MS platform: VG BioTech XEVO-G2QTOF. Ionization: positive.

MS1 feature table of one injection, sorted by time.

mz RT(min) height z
535.138 3.22 2.1e2 -
165.045 3.22 1.3e2 -
98.983 3.22 1.1e2 -
484.204 3.22 1.7e2 -
356.117 3.23 2.2e2 -
498.028 3.23 1.2e2 -
202.948 3.23 2.0e2 -
159.967 3.23 1.2e2 -
498.012 3.24 1.1e2 -
207.139 3.25 3.5e2 -
207.136 3.25 2.8e2 -
186.957 3.25 2.3e2 -
141.959 3.25 1.5e2 -
130.966 3.26 3.3e2 -
709.208 3.26 3.0e2 -
295.099 3.26 1.5e2 -
218.153 3.26 1.3e2 -
448.224 3.27 1.8e2 -
154.988 3.27 1.4e2 -
709.176 3.27 1.4e2 -
517.137 3.27 1.9e2 -
456.080 3.27 1.7e2 -
158.007 3.27 1.7e2 -
167.109 3.27 1.1e2 -
421.182 3.28 1.7e2 -
517.146 3.28 1.6e2 -
171.990 3.28 1.6e2 -
169.086 3.28 1.4e2 -
707.175 3.29 1.4e2 -
405.170 3.30 2.9e2 -
424.178 3.30 2.3e2 -
461.130 3.30 2.3e2 -
112.019 3.30 1.8e2 -
113.963 3.30 1.7e2 -
89.508 3.30 1.4e2 -
130.967 3.30 2.6e2 -
147.043 3.30 2.6e2 -
127.075 3.30 2.5e2 -
182.986 3.30 2.4e2 -
202.952 3.30 1.4e2 -
183.101 3.30 1.2e2 -
186.955 3.31 2.3e2 -
595.162 3.31 2.2e2 -
154.992 3.31 1.8e2 -
295.113 3.31 1.8e2 -
197.084 3.31 1.5e2 -
165.053 3.32 1.9e2 -
148.060 3.32 1.2e2 -
128.951 3.35 3.3e2 -
469.148 3.35 2.8e2 2
111.022 3.35 2.4e2 -
202.944 3.35 1.5e2 -
182.981 3.35 1.1e2 -
395.076 3.36 3.6e2 -
708.192 3.36 1.7e2 -
225.074 3.36 1.1e2 -
112.017 3.37 1.4e2 -
308.092 3.38 1.3e2 -
470.141 3.38 1.2e2 -
551.617 3.39 3.3e2 -
145.029 3.39 2.9e2 -
337.093 3.39 2.8e2 -
307.098 3.39 1.7e2 -
747.142 3.39 1.5e2 -
371.117 3.40 3.2e2 -
200.127 3.40 3.1e2 -
139.036 3.40 2.8e2 -
1115.206 3.40 2.5e2 -
728.673 3.40 2.5e2 -
270.009 3.40 1.9e2 -
601.079 3.40 1.6e2 -
558.092 3.40 1.2e2 -
601.101 3.40 1.1e2 -
707.174 3.42 3.4e2 1
145.025 3.42 2.3e2 -
374.077 3.42 2.3e2 -
288.017 3.42 2.2e2 -
111.045 3.42 2.0e2 -
736.153 3.42 1.8e2 -
238.055 3.44 1.8e2 -
709.200 3.45 3.1e2 -
130.963 3.45 1.4e2 -
207.067 3.46 2.5e2 -
611.162 3.46 2.2e2 -
451.153 3.46 2.1e2 -
354.099 3.46 1.5e2 -
123.079 3.46 1.2e2 -
515.114 3.46 1.2e2 -
149.095 3.49 3.5e2 -
135.115 3.49 3.2e2 -
111.020 3.49 2.7e2 -
161.135 3.49 1.8e2 -
179.141 3.50 2.1e2 -
440.105 3.50 1.2e2 -
393.070 3.50 1.2e2 -
186.955 3.50 2.3e2 -
169.981 3.50 1.4e2 -
709.186 3.50 1.4e2 -
199.131 3.51 1.2e2 -
165.091 3.52 2.0e2 -
433.113 3.52 1.9e2 -
571.698 3.52 1.7e2 -
470.647 3.52 1.3e2 -
571.187 3.53 2.9e2 2
353.083 3.53 1.8e2 -
165.054 3.53 1.7e2 -
182.987 3.53 1.4e2 -
102.033 3.54 1.1e2 -
197.119 3.55 2.1e2 -
534.198 3.55 1.6e2 -
359.173 3.55 1.1e2 -
421.147 3.57 2.7e2 -
175.149 3.57 2.0e2 -
181.051 3.57 1.7e2 -
158.000 3.57 1.5e2 -
572.187 3.57 1.1e2 -
154.987 3.58 2.3e2 -
181.045 3.58 1.4e2 -
199.989 3.58 1.7e2 -
345.136 3.58 1.6e2 -
141.960 3.58 1.5e2 -
442.228 3.58 1.4e2 -
326.221 3.58 1.3e2 -
432.151 3.59 2.4e2 -
339.103 3.59 1.3e2 -
186.957 3.60 3.3e2 -
128.949 3.60 2.6e2 -
169.975 3.60 2.3e2 -
353.089 3.60 1.7e2 -
159.963 3.60 1.2e2 -
119.106 3.60 1.1e2 -
543.177 3.60 1.1e2 -
319.110 3.60 2.9e2 -
563.692 3.60 2.1e2 -
542.668 3.60 1.3e2 -
89.507 3.60 1.2e2 -
171.993 3.63 2.2e2 -
224.167 3.63 1.8e2 -
144.086 3.64 1.4e2 -
112.016 3.64 1.3e2 -
209.159 3.65 1.4e2 -
207.064 3.65 1.1e2 -
443.296 3.65 2.5e2 -
834.270 3.65 1.1e2 -
493.583 3.66 2.9e2 -
112.019 3.66 1.8e2 -
167.105 3.66 1.1e2 -
142.122 3.66 1.8e2 -
141.955 3.66 1.1e2 -
493.083 3.67 1.1e2 -
951.230 3.67 1.1e2 -
159.967 3.67 1.1e2 -
449.108 3.68 1.2e2 -
369.115 3.68 3.6e2 -
407.077 3.68 1.8e2 -
625.165 3.68 1.5e2 -
393.056 3.69 1.2e2 -
434.198 3.70 1.9e2 -
235.179 3.70 3.4e2 -
110.017 3.70 1.3e2 -
199.135 3.70 1.2e2 -
534.681 3.70 1.2e2 -
171.996 3.70 1.2e2 -
549.166 3.70 1.1e2 -
169.085 3.70 1.1e2 -
563.186 3.71 2.0e2 -
202.951 3.71 1.6e2 -
485.605 3.71 1.4e2 -
128.109 3.71 1.2e2 -
919.264 3.72 3.4e2 -
535.614 3.72 2.7e2 -
207.140 3.72 2.1e2 -
178.060 3.72 1.7e2 -
518.630 3.72 1.7e2 2
914.221 3.72 1.5e2 -
526.614 3.73 3.4e2 2
527.613 3.73 3.2e2 1
169.978 3.73 1.9e2 -
534.608 3.73 1.5e2 -
235.175 3.74 1.7e2 -
506.096 3.74 1.6e2 -
943.212 3.74 1.5e2 -
482.622 3.74 1.2e2 -
506.106 3.74 3.6e2 -
510.640 3.74 1.6e2 -
465.108 3.74 1.3e2 -
436.099 3.74 1.1e2 -
612.178 3.75 1.1e2 -
422.093 3.75 1.1e2 -
295.098 3.78 1.2e2 -
612.168 3.79 1.1e2 -
433.139 3.80 2.0e2 -
433.154 3.80 3.2e2 -
164.044 3.80 1.8e2 -
517.135 3.80 1.7e2 -
197.119 3.81 3.4e2 -
355.103 3.81 2.6e2 -
135.117 3.81 1.6e2 -
171.135 3.81 1.4e2 -
347.110 3.81 1.3e2 -
438.027 3.81 1.2e2 -
918.264 3.82 2.6e2 -
171.142 3.82 1.7e2 -
325.078 3.82 1.3e2 -
197.114 3.83 2.9e2 -
171.993 3.83 2.3e2 -
169.975 3.83 2.0e2 -
199.986 3.83 1.7e2 -
153.127 3.83 1.5e2 -
622.253 3.83 1.5e2 -
154.992 3.83 2.3e2 -
89.507 3.84 1.4e2 -
609.166 3.84 1.2e2 -
935.254 3.84 1.1e2 -
128.951 3.85 3.0e2 -
918.279 3.85 1.1e2 -
918.246 3.85 2.0e2 -
141.958 3.85 1.6e2 -
275.155 3.85 1.4e2 -
147.931 3.85 1.3e2 -
518.128 3.85 1.1e2 -
369.106 3.85 2.2e2 -
283.054 3.85 2.1e2 -
190.955 3.85 1.8e2 -
102.034 3.85 1.5e2 -
184.983 3.85 1.5e2 -
148.064 3.85 1.1e2 -
355.100 3.86 3.2e2 -
169.977 3.86 2.7e2 -
932.267 3.86 2.3e2 -
141.091 3.86 1.8e2 -
889.235 3.86 1.3e2 -
182.983 3.86 2.1e2 -
572.272 3.86 2.0e2 -
387.206 3.86 1.7e2 -
183.098 3.86 1.4e2 -
202.953 3.86 1.3e2 -
407.078 3.86 1.4e2 -
111.079 3.86 1.2e2 -
622.263 3.86 1.1e2 -
649.203 3.87 2.6e2 -
207.141 3.87 2.4e2 -
933.243 3.87 2.1e2 -
425.158 3.87 1.2e2 -
207.137 3.88 3.1e2 -
188.960 3.88 1.3e2 -
112.017 3.88 2.0e2 -
154.990 3.88 1.3e2 -
917.268 3.88 2.6e2 -
123.079 3.88 1.2e2 -
343.079 3.90 2.1e2 -
449.105 3.94 3.6e2 -
466.117 3.94 2.1e2 -
325.059 3.94 1.2e2 -
113.962 3.94 1.2e2 -
191.143 3.94 2.8e2 -
133.101 3.94 2.0e2 -
627.185 3.94 1.9e2 1
371.206 3.96 1.7e2 -
186.956 3.96 2.9e2 -
199.133 3.96 1.4e2 -
141.956 3.96 1.1e2 -
154.991 3.97 1.4e2 -
974.243 3.97 2.1e2 -
289.172 3.97 1.5e2 -
199.991 3.97 1.5e2 -
158.002 3.97 1.1e2 -
171.992 3.98 1.9e2 -
159.962 3.98 1.1e2 -
419.155 3.98 2.2e2 -
433.112 3.98 1.4e2 -
355.097 3.98 2.7e2 -
206.075 3.98 1.5e2 -
197.123 3.98 1.4e2 -
253.146 3.99 2.0e2 -
535.148 3.99 1.4e2 -
836.285 3.99 2.8e2 -
449.115 3.99 1.5e2 -
387.200 3.99 1.3e2 -
253.140 3.99 1.2e2 -
974.244 3.99 2.8e2 1
191.148 3.99 1.7e2 -
916.255 3.99 1.7e2 -
147.043 3.99 1.2e2 -
344.147 4.00 2.1e2 -
252.086 4.00 2.3e2 -
171.987 4.00 1.4e2 -
632.217 4.00 1.3e2 -
102.032 4.00 1.1e2 -
836.300 4.00 3.4e2 -
836.267 4.00 2.7e2 1
251.175 4.00 2.3e2 -
583.154 4.00 1.5e2 -
147.931 4.00 1.4e2 -
343.080 4.01 2.3e2 -
251.172 4.01 2.4e2 -
154.987 4.01 1.1e2 -
253.086 4.01 1.1e2 -
197.121 4.02 1.1e2 -
355.091 4.02 1.4e2 -
391.150 4.02 1.2e2 -
449.110 4.03 3.0e2 -
209.152 4.03 2.3e2 -
181.121 4.03 1.9e2 -
142.124 4.03 1.9e2 -
219.099 4.03 2.0e2 -
322.146 4.04 1.1e2 -
778.248 4.04 1.5e2 -
836.284 4.04 3.4e2 -
169.975 4.04 3.2e2 -
355.104 4.04 2.5e2 -
89.505 4.04 1.5e2 -
125.095 4.04 1.4e2 -
129.126 4.04 2.5e2 -
777.262 4.05 1.1e2 -
182.981 4.05 1.6e2 -
171.990 4.06 2.1e2 -
611.181 4.06 1.2e2 -
113.963 4.06 1.9e2 -
289.067 4.06 1.4e2 -
191.141 4.11 1.3e2 -
186.985 4.11 1.2e2 -
182.987 4.12 1.9e2 -
950.127 4.12 1.6e2 -
625.172 4.14 1.3e2 -
951.118 4.15 2.4e2 -
149.930 4.15 1.4e2 -
141.959 4.15 1.3e2 -
285.038 4.16 2.5e2 -
274.147 4.16 2.5e2 -
549.160 4.16 2.3e2 -
821.260 4.16 1.2e2 -
839.301 4.17 2.2e2 -
111.984 4.17 1.1e2 -
671.170 4.17 2.4e2 -
202.953 4.17 1.1e2 -
447.091 4.18 1.7e2 -
154.990 4.18 1.5e2 -
171.993 4.18 1.3e2 -
442.218 4.19 2.7e2 -
158.001 4.19 1.8e2 -
822.281 4.19 1.2e2 -
653.151 4.19 1.6e2 -
188.955 4.19 1.2e2 -
112.017 4.20 2.6e2 -
671.157 4.20 2.2e2 -
581.220 4.20 2.1e2 -
217.154 4.20 1.2e2 -
582.202 4.21 1.5e2 -
163.041 4.22 2.6e2 -
186.956 4.22 2.2e2 -
169.978 4.22 2.1e2 -
414.232 4.25 3.7e2 -
705.234 4.25 1.6e2 -
199.988 4.25 1.2e2 -
110.017 4.25 1.6e2 -
142.123 4.26 1.6e2 -
202.948 4.26 1.4e2 -
190.957 4.26 1.1e2 -
581.201 4.27 2.4e2 -
225.148 4.27 1.6e2 -
210.161 4.28 2.9e2 -
765.153 4.28 2.3e2 -
355.102 4.29 2.0e2 -
547.224 4.29 2.0e2 -
630.183 4.29 1.6e2 -
163.039 4.30 2.7e2 -
197.117 4.30 1.7e2 -
655.177 4.33 3.1e2 -
767.139 4.33 1.2e2 -
650.231 4.34 2.6e2 -
465.106 4.34 1.1e2 -
137.095 4.34 3.0e2 -
501.210 4.34 2.0e2 -
141.091 4.35 3.0e2 -
225.594 4.35 1.6e2 -
169.085 4.35 1.6e2 -
169.974 4.36 2.4e2 -
173.130 4.36 1.7e2 -
192.151 4.36 1.6e2 -
186.957 4.36 1.5e2 -
371.196 4.36 1.3e2 -
149.929 4.36 1.2e2 -
551.119 4.36 1.1e2 -
581.218 4.38 3.5e2 -
409.161 4.38 3.5e2 1
416.270 4.38 2.2e2 -
182.983 4.38 1.8e2 -
424.123 4.38 1.6e2 -
582.206 4.38 1.6e2 -
111.523 4.38 1.2e2 -
409.156 4.39 2.7e2 1
202.951 4.39 2.0e2 -
110.022 4.39 1.1e2 -
450.116 4.39 2.7e2 -
158.003 4.39 1.6e2 -
147.931 4.39 1.2e2 -
579.189 4.40 3.2e2 -
606.256 4.40 1.3e2 -
288.054 4.40 1.1e2 -
